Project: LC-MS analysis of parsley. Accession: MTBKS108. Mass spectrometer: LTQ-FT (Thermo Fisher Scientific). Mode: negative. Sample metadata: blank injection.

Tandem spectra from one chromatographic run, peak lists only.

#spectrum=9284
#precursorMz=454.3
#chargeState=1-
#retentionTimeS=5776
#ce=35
'408.3' '100'

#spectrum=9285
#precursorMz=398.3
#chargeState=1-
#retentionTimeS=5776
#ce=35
'293.3' '19'
'323.7' '29'
'326.3' '22'
'336.4' '28'
'344.4' '44'
'354.2' '29'
'362.1' '20'
'369.9' '15'
'379.9' '100'
'381.0' '58'

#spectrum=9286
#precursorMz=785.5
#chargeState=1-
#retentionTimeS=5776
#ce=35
'439.2' '6'
'453.5' '7'
'454.3' '68'
'455.3' '100'
'717.8' '7'
'739.0' '5'
'748.7' '11'
'749.7' '21'
'767.0' '39'
'768.0' '28'

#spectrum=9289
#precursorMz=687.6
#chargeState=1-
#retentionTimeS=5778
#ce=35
'641.7' '100'
'669.4' '4'
'670.1' '6'
'670.9' '6'

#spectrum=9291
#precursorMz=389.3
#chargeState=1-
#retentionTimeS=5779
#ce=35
'371.3' '100'
'372.4' '12'
'373.3' '12'

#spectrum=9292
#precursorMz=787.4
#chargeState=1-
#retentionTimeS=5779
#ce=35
'454.3' '24'
'455.3' '14'
'456.3' '100'
'457.3' '55'
'741.4' '14'
'743.3' '14'
'750.2' '20'
'751.3' '13'
'769.0' '31'
'770.1' '9'

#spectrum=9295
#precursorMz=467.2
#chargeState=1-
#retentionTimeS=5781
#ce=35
'449.3' '100'
'450.3' '34'

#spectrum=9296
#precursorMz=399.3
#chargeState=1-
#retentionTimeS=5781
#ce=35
'325.4' '5'
'339.5' '5'
'341.5' '5'
'343.4' '14'
'345.1' '9'
'355.2' '8'
'364.0' '24'
'381.3' '30'
'382.0' '100'

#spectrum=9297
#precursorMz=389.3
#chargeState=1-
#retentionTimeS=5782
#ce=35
'371.3' '100'
'372.4' '12'
'373.3' '10'

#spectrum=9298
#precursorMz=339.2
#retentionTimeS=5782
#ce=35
'183.0' '12'
'271.3' '29'
'285.3' '21'
'295.4' '5'
'321.2' '100'
'322.1' '5'
'323.3' '13'

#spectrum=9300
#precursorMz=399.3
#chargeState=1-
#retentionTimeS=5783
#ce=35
'152.9' '5'
'325.3' '7'
'327.2' '13'
'343.4' '30'
'355.3' '11'
'363.4' '6'
'364.1' '23'
'371.0' '6'
'381.1' '40'
'382.0' '100'

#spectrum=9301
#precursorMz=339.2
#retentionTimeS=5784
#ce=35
'183.0' '19'
'271.3' '23'
'285.1' '15'
'295.2' '4'
'321.3' '100'
'322.1' '7'
'323.3' '9'
'339.4' '5'

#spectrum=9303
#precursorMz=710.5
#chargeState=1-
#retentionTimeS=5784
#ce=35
'276.5' '10'
'279.3' '100'
'280.3' '49'
'387.5' '13'
'388.6' '8'
'447.5' '14'
'691.8' '11'
'692.5' '16'
'710.2' '14'
'710.9' '9'

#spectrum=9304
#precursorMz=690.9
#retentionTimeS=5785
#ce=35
'465.8' '10'
'578.6' '9'
'584.2' '12'
'629.8' '18'
'644.6' '100'
'647.5' '18'
'654.5' '19'
'672.1' '14'
'672.9' '7'
'690.9' '49'

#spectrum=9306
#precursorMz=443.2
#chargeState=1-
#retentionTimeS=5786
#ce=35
'271.3' '82'
'353.2' '20'
'355.5' '16'
'381.1' '100'
'388.4' '38'
'389.4' '23'
'401.2' '17'
'409.4' '22'
'426.7' '27'
'427.8' '18'

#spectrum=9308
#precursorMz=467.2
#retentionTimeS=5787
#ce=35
'449.3' '100'
'450.4' '25'

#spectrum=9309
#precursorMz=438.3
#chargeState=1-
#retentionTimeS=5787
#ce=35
'192.0' '18'
'241.4' '19'
'339.5' '20'
'349.2' '21'
'370.9' '21'
'384.8' '19'
'393.2' '35'
'395.6' '26'
'403.0' '34'
'421.1' '100'

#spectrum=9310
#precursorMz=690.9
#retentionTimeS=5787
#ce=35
'327.5' '9'
'360.0' '29'
'610.9' '10'
'644.8' '100'
'646.9' '16'
'654.4' '22'
'655.3' '12'
'672.4' '25'
'673.7' '35'
'690.8' '16'

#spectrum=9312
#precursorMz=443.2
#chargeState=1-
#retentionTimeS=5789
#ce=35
'261.3' '14'
'335.4' '14'
'337.2' '21'
'353.4' '30'
'375.2' '15'
'387.4' '100'
'388.6' '12'
'397.0' '16'
'407.6' '29'
'425.4' '59'

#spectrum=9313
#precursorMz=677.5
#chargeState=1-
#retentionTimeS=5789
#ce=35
'431.4' '28'
'574.9' '13'
'610.4' '17'
'615.7' '12'
'623.0' '19'
'637.4' '13'
'641.6' '39'
'658.8' '16'
'659.5' '100'
'660.2' '32'

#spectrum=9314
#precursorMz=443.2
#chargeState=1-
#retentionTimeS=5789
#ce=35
'271.4' '50'
'349.2' '13'
'381.1' '100'
'387.6' '11'
'388.4' '13'
'389.4' '16'
'409.3' '11'
'426.8' '12'
'427.7' '19'
'428.6' '10'

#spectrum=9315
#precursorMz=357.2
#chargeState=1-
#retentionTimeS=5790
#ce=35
'201.2' '4'
'313.1' '5'
'339.2' '100'
'341.2' '9'

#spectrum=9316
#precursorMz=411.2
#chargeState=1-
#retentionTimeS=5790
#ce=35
'281.4' '43'
'339.3' '100'
'341.5' '64'
'357.4' '25'
'359.1' '33'
'367.0' '53'
'369.2' '39'
'393.1' '15'
'394.4' '28'
'395.4' '46'

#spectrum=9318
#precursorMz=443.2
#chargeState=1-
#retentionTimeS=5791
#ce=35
'328.3' '12'
'353.3' '31'
'355.1' '12'
'387.4' '100'
'388.5' '15'
'389.4' '42'
'399.3' '24'
'407.3' '23'
'424.4' '23'
'425.3' '55'

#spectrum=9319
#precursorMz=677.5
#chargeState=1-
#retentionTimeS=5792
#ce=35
'345.4' '14'
'347.2' '19'
'397.2' '16'
'579.6' '31'
'593.3' '17'
'621.6' '28'
'631.3' '61'
'643.3' '17'
'659.3' '80'
'660.3' '100'

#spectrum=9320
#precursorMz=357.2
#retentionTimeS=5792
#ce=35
'229.3' '5'
'243.1' '5'
'299.3' '5'
'323.3' '7'
'339.3' '100'
'341.4' '15'

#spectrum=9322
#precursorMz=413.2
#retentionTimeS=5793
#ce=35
'339.3' '100'
'341.4' '71'
'355.1' '23'
'357.4' '27'
'359.0' '28'
'366.7' '38'
'369.2' '24'
'377.3' '25'
'395.2' '23'
'412.9' '91'

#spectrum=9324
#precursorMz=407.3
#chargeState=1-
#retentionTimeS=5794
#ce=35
'343.3' '8'
'389.3' '100'

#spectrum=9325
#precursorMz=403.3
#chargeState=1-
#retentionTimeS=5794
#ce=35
'309.3' '8'
'325.4' '8'
'339.3' '47'
'357.1' '13'
'359.1' '21'
'371.4' '12'
'379.8' '7'
'385.3' '100'
'386.0' '8'
'387.5' '79'

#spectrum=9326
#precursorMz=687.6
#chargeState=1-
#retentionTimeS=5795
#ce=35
'581.0' '8'
'642.6' '100'
'643.3' '7'
'669.9' '5'
'670.5' '5'
'679.4' '7'
